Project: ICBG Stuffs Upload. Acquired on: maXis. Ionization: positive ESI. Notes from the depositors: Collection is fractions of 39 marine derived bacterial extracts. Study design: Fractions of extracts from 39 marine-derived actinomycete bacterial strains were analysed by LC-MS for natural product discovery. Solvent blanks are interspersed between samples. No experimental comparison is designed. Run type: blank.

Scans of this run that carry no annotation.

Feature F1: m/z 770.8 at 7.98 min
139.1 21
159.0 21
226.9 100
279.2 20
299.9 18
333.3 17
339.0 19
685.4 19
744.7 18
752.7 22

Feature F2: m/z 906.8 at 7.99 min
66.5 25
159.0 24
227.0 100
362.9 72
430.9 30
449.3 23
539.5 25
629.5 24
679.8 27
863.2 23

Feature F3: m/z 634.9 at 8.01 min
155.1 23
159.0 49
210.1 24
227.0 100
229.2 21
237.1 25
431.8 21
524.8 22
588.9 20
615.9 23

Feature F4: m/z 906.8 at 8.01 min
159.0 59
227.0 100
267.0 30
362.8 29
362.9 51
362.9 36
372.2 28
430.9 32
592.2 27
838.9 27

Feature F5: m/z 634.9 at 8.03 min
150.4 22
159.0 27
160.0 18
226.9 100
228.0 22
289.1 19
332.8 18
337.0 17
378.1 17
554.8 19

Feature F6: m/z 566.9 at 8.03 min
122.1 13
123.1 14
137.1 17
141.5 15
159.0 28
204.2 14
226.9 100
245.0 14
546.3 15
565.0 13

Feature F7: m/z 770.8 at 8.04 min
142.2 16
159.0 44
160.0 13
226.9 100
309.2 14
362.9 20
430.9 16
478.4 13
624.0 12
653.5 13

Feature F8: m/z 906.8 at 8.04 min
97.4 20
159.0 35
179.1 20
227.0 100
311.3 21
362.9 51
363.9 20
404.8 21
430.9 35
529.8 20

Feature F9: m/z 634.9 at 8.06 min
45.2 16
157.0 14
159.0 68
220.4 17
227.0 100
241.0 16
393.1 15
517.4 14
599.4 14
633.1 15

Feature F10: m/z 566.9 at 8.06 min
137.1 15
159.0 100
227.0 29
320.9 13
341.9 16
360.2 15
503.4 14
504.7 15
509.4 12
534.4 16

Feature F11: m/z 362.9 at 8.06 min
51.9 23
91.0 33
159.0 100
226.9 34
263.1 18
264.2 19
322.9 23
361.2 24
361.3 33
363.2 25

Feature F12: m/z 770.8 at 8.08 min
52.8 20
97.5 21
98.5 18
159.0 54
226.9 100
295.0 19
362.9 43
365.2 18
603.3 18
767.5 26

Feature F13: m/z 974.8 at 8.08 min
46.8 20
74.1 19
159.0 29
226.9 100
362.9 39
419.5 20
430.9 33
435.9 18
487.3 20
776.7 20

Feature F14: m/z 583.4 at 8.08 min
175.0 29
213.1 28
226.9 28
227.2 33
280.9 36
345.2 29
371.9 33
415.3 28
435.3 28
583.4 100

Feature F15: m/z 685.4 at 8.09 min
123.0 57
177.1 54
177.1 60
298.5 55
413.8 64
626.6 58
643.3 73
668.4 55
683.6 78
685.4 100

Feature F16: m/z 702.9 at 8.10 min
91.0 27
149.9 17
159.0 76
181.1 16
223.0 20
227.0 100
376.3 18
430.9 21
684.2 16
690.5 16

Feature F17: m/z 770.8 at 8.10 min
159.0 39
218.5 14
227.0 100
240.9 12
262.1 13
272.1 12
296.9 13
430.9 15
484.2 13
535.3 12

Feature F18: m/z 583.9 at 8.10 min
135.0 36
183.1 38
261.2 42
271.0 39
275.1 44
321.1 37
459.4 50
582.4 36
583.7 39
583.9 100

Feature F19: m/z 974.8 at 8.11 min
142.5 25
146.4 17
159.0 36
227.0 100
251.1 17
294.9 23
337.9 19
362.9 40
396.2 19
430.9 56

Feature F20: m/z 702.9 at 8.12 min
76.8 12
116.3 14
159.0 94
179.1 12
227.0 100
324.2 13
362.9 12
478.8 15
678.7 13
700.5 23

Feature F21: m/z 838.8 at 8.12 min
159.0 31
220.9 19
227.0 100
227.0 25
303.1 18
362.9 57
425.3 18
430.9 26
430.9 35
789.3 18

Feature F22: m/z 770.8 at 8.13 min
94.6 22
159.0 27
227.0 100
326.9 22
335.2 19
349.2 19
362.9 30
364.9 21
533.4 19
726.1 19

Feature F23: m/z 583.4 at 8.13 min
159.0 50
211.6 28
219.1 25
243.9 25
351.9 33
490.3 30
525.4 26
560.8 30
581.4 31
583.4 100

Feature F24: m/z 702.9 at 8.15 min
55.4 15
82.9 19
159.0 92
200.2 16
227.0 100
228.0 17
254.1 16
272.9 16
645.6 20
701.0 15

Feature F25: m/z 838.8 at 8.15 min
117.3 14
159.0 22
208.7 14
227.0 100
294.9 14
362.9 27
399.2 15
610.8 14
706.5 19
794.0 15

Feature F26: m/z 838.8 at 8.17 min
123.0 15
159.0 55
227.0 100
294.9 20
362.9 43
364.9 14
430.9 17
730.2 14
812.8 15
836.7 16

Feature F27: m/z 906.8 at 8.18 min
159.0 38
227.0 100
362.9 74
364.9 18
556.9 18
702.9 27
709.2 17
713.4 18
715.1 17
878.6 17

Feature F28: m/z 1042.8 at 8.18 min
66.9 14
159.0 15
227.0 100
284.2 13
362.9 29
430.9 30
498.9 16
529.8 13
566.9 14
762.8 15

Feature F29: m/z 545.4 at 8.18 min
208.0 29
230.9 28
355.1 31
416.2 28
454.8 32
489.3 36
520.2 29
542.0 37
543.4 44
545.4 100

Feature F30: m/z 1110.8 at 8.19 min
72.9 27
133.0 26
143.0 26
159.0 25
227.0 100
349.0 29
430.9 63
498.9 44
642.7 28
837.7 26
